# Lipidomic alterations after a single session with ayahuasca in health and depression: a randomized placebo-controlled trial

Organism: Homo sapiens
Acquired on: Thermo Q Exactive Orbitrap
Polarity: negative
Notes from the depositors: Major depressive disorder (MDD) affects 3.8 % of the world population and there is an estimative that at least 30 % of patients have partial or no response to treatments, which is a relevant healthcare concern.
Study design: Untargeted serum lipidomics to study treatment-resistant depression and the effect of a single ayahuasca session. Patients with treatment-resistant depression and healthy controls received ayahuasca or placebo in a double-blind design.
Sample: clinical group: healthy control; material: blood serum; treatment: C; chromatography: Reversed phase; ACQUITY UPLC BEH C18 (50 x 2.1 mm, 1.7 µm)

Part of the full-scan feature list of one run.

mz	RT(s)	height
457.2359	102	2.8e5
293.8911	102	2.7e5
188.8975	102	1.5e5
546.2591	102	1.4e5
393.9046	102	1.3e5
220.1191	102	1.0e5
753.1897	103	1.7e5
130.9922	103	9.5e4
146.9598	103	1.1e5
236.9530	103	8.5e4
125.0432	104	1.1e5
294.8884	105	1.9e5
356.9764	105	1.1e5
434.8613	106	3.9e5
392.9056	106	3.2e5
469.8854	106	1.3e5
376.8912	106	1.1e5
292.9460	107	4.0e5
366.8860	107	1.8e5
512.8384	107	9.6e4
251.2018	108	1.4e5
125.8999	108	1.1e5
572.8053	108	1.0e5
433.2356	109	1.7e5
233.9784	109	1.3e5
373.8976	109	1.3e5
435.8612	109	1.2e5
433.9553	109	9.8e4
445.3326	109	9.3e4
248.0801	109	8.8e4
442.8666	109	8.5e4
391.9084	109	4.5e5
346.8786	109	2.1e5
348.8756	109	1.1e5
146.9722	109	1.0e5
452.8725	109	8.6e4
364.8891	110	3.7e5
311.9016	110	3.5e5
817.2019	110	1.7e5
334.8966	110	1.5e5
121.9441	112	3.6e5
332.8839	112	1.2e5
197.9631	112	2.4e5
556.8564	112	1.6e5
230.0281	112	1.4e5
254.9067	112	1.1e5
336.9098	113	4.1e5
344.9304	113	1.3e5
218.9633	113	9.4e4
478.9342	114	4.9e5
664.9217	114	2.6e5
419.9679	114	1.8e5
881.2139	114	1.3e5
360.9428	114	1.3e5
426.9333	114	1.2e5
560.9369	114	1.1e5
127.9965	115	4.6e5
280.9790	115	4.6e5
282.9482	115	4.2e5
463.0126	115	4.2e5
567.0060	115	4.1e5
582.9735	115	3.9e5
574.9934	115	3.6e5
255.9603	115	2.4e5
492.9901	115	1.9e5
649.0087	115	1.8e5
446.9542	115	1.7e5
600.8748	115	1.6e5
627.0186	115	1.6e5
155.0325	115	1.5e5
431.2290	115	1.5e5
417.2126	115	1.4e5
283.0287	115	1.4e5
317.1603	115	1.3e5
329.1604	115	1.3e5
590.9396	115	1.2e5
327.0004	115	1.1e5
176.9837	115	1.0e5
183.0637	115	1.0e5
171.0275	115	8.4e4
343.1762	115	8.1e4
139.0231	115	8.0e4
509.0216	115	4.5e5
444.9850	115	4.0e5
701.0235	115	3.9e5
686.9588	115	3.8e5
526.9876	115	3.3e5
358.9951	115	2.5e5
390.0005	115	2.4e5
410.9872	115	2.4e5
656.9967	115	2.4e5
364.9511	115	2.2e5
129.9759	115	2.2e5
297.0080	115	2.1e5
194.9398	115	2.0e5
364.9787	115	2.0e5
739.0003	115	1.9e5
664.9768	115	1.9e5
608.9910	115	1.8e5
215.0925	115	1.8e5
331.1396	115	1.7e5
375.1662	115	1.7e5
198.9756	115	1.7e5
440.9980	115	1.7e5
276.9919	115	1.7e5
578.8928	115	1.6e5
768.9618	115	1.5e5
331.0003	115	1.4e5
389.1816	115	1.4e5
357.1918	115	1.4e5
945.2265	115	1.3e5
638.8594	115	1.3e5
124.0015	115	1.1e5
339.2901	115	1.1e5
371.1705	115	1.1e5
407.1868	115	1.1e5
299.1499	115	1.1e5
415.2337	115	1.0e5
537.3469	115	9.8e4
468.3075	115	9.8e4
271.1188	115	9.2e4
472.0039	115	9.0e4
322.9484	115	8.8e4
213.1133	115	8.4e4
331.1767	115	8.3e4
301.2175	116	4.6e5
582.9193	116	3.6e5
545.0156	116	3.1e5
181.0094	116	2.9e5
194.9886	116	2.1e5
591.0245	116	2.1e5
256.9580	116	2.0e5
440.8946	116	1.8e5
660.8417	116	1.7e5
401.2182	116	1.6e5
282.9758	116	1.4e5
300.0096	116	1.1e5
131.0614	116	1.1e5
240.9454	116	1.1e5
337.2361	116	1.0e5
176.9292	116	9.7e4
253.1436	116	8.8e4
301.1294	116	8.2e4
219.0073	116	8.1e4
200.9452	117	4.6e5
358.8918	117	2.0e5
660.8964	117	1.7e5
238.9939	117	1.6e5
141.2329	117	1.3e5
273.1344	117	1.3e5
578.8382	117	1.1e5
256.9652	117	8.3e4
496.8901	118	2.1e5
314.9823	118	2.1e5
141.0006	118	1.8e5
419.9132	118	1.4e5
374.9494	118	9.9e4
145.0870	118	9.0e4
118.9696	118	2.7e5
125.9002	118	1.3e5
479.9352	118	1.2e5
414.8871	119	3.9e5
197.9632	119	2.4e5
174.0020	119	1.3e5
396.8764	119	1.1e5
165.0408	119	8.0e4
231.1753	120	2.9e5
230.0282	120	1.6e5
147.9630	120	1.6e5
146.9595	120	1.2e5
398.9279	120	8.0e4
144.0277	121	1.8e5
233.9784	122	1.2e5
141.0123	123	3.0e5
247.1703	123	2.9e5
156.9515	123	8.5e4
121.9441	124	4.7e5
169.1235	124	8.4e4
146.9722	124	1.2e5
359.2203	126	1.7e5
373.2051	126	1.1e5
234.9758	126	1.1e5
172.9501	126	8.3e4
146.9713	128	1.1e5
381.2045	129	2.5e5
467.3123	129	1.6e5
436.8581	129	9.9e4
395.1894	130	3.4e5
125.9002	131	1.1e5
818.5827	131	9.3e4
309.2048	132	3.0e5
323.1896	132	2.2e5
512.8387	135	1.2e5
409.2360	135	2.7e5
173.1182	136	1.1e5
467.3128	137	1.1e5
352.9381	138	1.4e5
408.8791	138	1.1e5
320.9970	138	2.3e5
330.9018	138	2.2e5
270.9351	138	1.7e5
162.9399	138	1.4e5
238.9940	139	2.0e5
412.9049	139	1.9e5
142.9751	139	1.6e5
430.8609	139	1.4e5
543.2844	140	8.1e4
140.9724	141	1.4e5
274.9718	143	3.2e5
187.1340	143	9.1e4
433.3170	143	8.0e4
141.0115	144	2.8e5
307.1223	144	3.3e5
333.2284	144	1.1e5
332.8840	145	1.1e5
141.0631	145	8.5e4
141.0115	146	2.6e5
335.2204	149	2.6e5
312.8989	149	2.9e5
349.2053	149	1.5e5
334.9928	155	9.9e4
292.9460	155	4.9e5
141.0114	155	2.9e5
140.9738	155	1.0e5
434.8613	156	4.1e5
259.1553	156	8.9e4
433.3172	156	8.8e4
355.0106	156	8.1e4
293.8912	157	3.4e5
125.9001	157	8.4e4
291.1966	158	1.4e5
146.9598	158	9.9e4
352.9489	158	1.1e5
146.9719	159	1.1e5
399.2209	160	1.8e5
129.0194	160	9.9e4
385.2360	161	2.9e5
494.8281	161	1.1e5
375.8940	161	1.8e5
376.8912	161	1.1e5
141.0629	162	1.2e5
140.9721	163	1.4e5
125.9001	163	9.4e4
146.9720	165	1.1e5
315.9273	167	3.9e5
431.3013	167	1.9e5
508.8127	167	1.3e5
293.9456	167	1.0e5
146.9715	168	1.0e5
448.8462	169	1.1e5
146.9716	172	1.0e5
146.9598	175	1.1e5
140.9738	175	1.0e5
172.9502	175	8.2e4
141.0113	175	3.0e5
111.0200	176	8.9e4
234.9215	177	4.9e5
435.8610	177	1.3e5
311.9017	178	3.8e5
242.2207	178	2.5e5
371.8684	178	2.2e5
443.2396	178	1.6e5
572.8056	178	1.4e5
140.9719	178	1.3e5
417.2678	178	9.0e4
337.1918	178	8.5e4
430.8356	179	1.6e5
470.2791	179	9.7e4
234.9288	179	9.5e4
453.1987	180	1.7e5
141.0626	180	1.3e5
112.0016	180	8.0e4
372.8654	181	1.7e5
654.8083	181	9.6e4
314.8734	181	8.3e4
437.2221	181	1.4e5
392.9063	182	4.0e5
393.9043	182	2.0e5
534.8205	182	9.1e4
212.9285	182	8.1e4
524.2782	183	2.7e5
141.0610	186	1.3e5
348.2756	187	5.2e5
294.8884	187	2.4e5
444.8638	187	9.9e4
452.8727	187	9.5e4
141.0114	187	2.7e5
146.9598	187	1.2e5
364.1619	189	8.1e4
248.0799	190	1.1e5
349.2791	191	1.4e5
237.9505	192	1.2e5
211.9313	193	9.0e4
412.9503	194	1.2e5
550.8401	194	8.0e4
209.9690	195	4.6e5
500.2784	195	3.2e5
217.0876	195	1.7e5
442.9798	195	1.0e5
433.9552	195	1.2e5
463.0124	196	2.1e5
146.9722	196	1.1e5
188.8976	197	2.0e5
216.9168	198	1.4e5
125.9001	198	1.1e5
174.9925	198	2.6e5
314.9805	198	1.9e5
614.9846	198	1.4e5
206.9806	198	9.7e4
216.9857	198	9.0e4
217.0118	199	3.5e5
538.9985	199	2.0e5
412.8952	199	1.9e5
217.0869	199	1.9e5
217.0171	199	1.8e5
457.9985	199	1.2e5
359.1714	200	9.4e4
216.9200	201	1.7e5
490.8735	201	1.3e5
276.9314	201	1.2e5
140.9735	201	9.7e4
396.9825	201	1.3e5
353.9295	201	8.8e4
217.0140	203	4.4e5
414.8728	203	9.3e4
255.9487	204	4.3e5
267.2331	204	3.5e5
336.9518	204	2.2e5
408.8697	204	1.7e5
382.0126	204	1.4e5
365.8887	204	1.4e5
188.0105	204	1.2e5
159.0149	204	1.0e5
216.9921	204	5.2e5
394.9814	204	3.6e5
343.0371	204	3.0e5
314.9157	204	3.0e5
379.0038	204	3.0e5
365.0316	204	2.3e5
344.9990	204	2.1e5
216.9171	204	2.1e5
390.9139	204	2.0e5
203.9828	204	1.6e5
178.9783	204	1.1e5
256.9459	205	4.2e5
346.8787	205	4.1e5
441.0179	205	3.2e5
269.0133	205	2.0e5
216.9889	205	1.8e5
224.9929	205	1.5e5
256.9195	205	1.5e5
157.0356	205	1.4e5
344.0384	205	1.2e5
345.0344	205	1.1e5
184.0103	205	1.0e5
217.0202	205	9.7e4
125.0432	205	8.8e4
329.1606	205	8.8e4
519.2797	205	8.3e4
476.2782	206	3.7e5
476.9846	206	3.1e5
176.9810	206	1.7e5
412.9372	206	1.2e5
501.0262	206	9.0e4
284.0301	206	3.6e5
285.0262	206	3.5e5
361.0113	206	2.7e5
517.0038	206	1.8e5
301.0107	206	1.1e5
194.9817	206	1.0e5
568.9482	206	8.9e4
279.0393	206	8.4e4
523.0206	206	8.2e4
216.9943	207	4.5e5
318.9951	207	2.8e5
141.0123	207	2.1e5
532.9815	207	1.9e5
217.0899	207	1.8e5
264.9462	207	1.7e5
201.0181	207	1.4e5
428.9151	207	1.3e5
412.8741	207	1.3e5
468.8367	207	1.2e5
599.0070	207	1.1e5
347.8782	207	1.0e5
212.9285	207	8.0e4
194.9557	208	2.2e5
216.9200	208	1.8e5
434.9322	208	1.4e5
219.9991	208	1.2e5
290.9060	208	1.1e5
218.9992	209	4.6e5
334.8967	209	3.0e5
360.9768	209	2.6e5
469.8854	209	2.6e5
189.0074	209	1.6e5
336.8938	209	1.3e5
477.2818	209	1.1e5
204.0264	209	2.2e5
378.9850	209	1.4e5
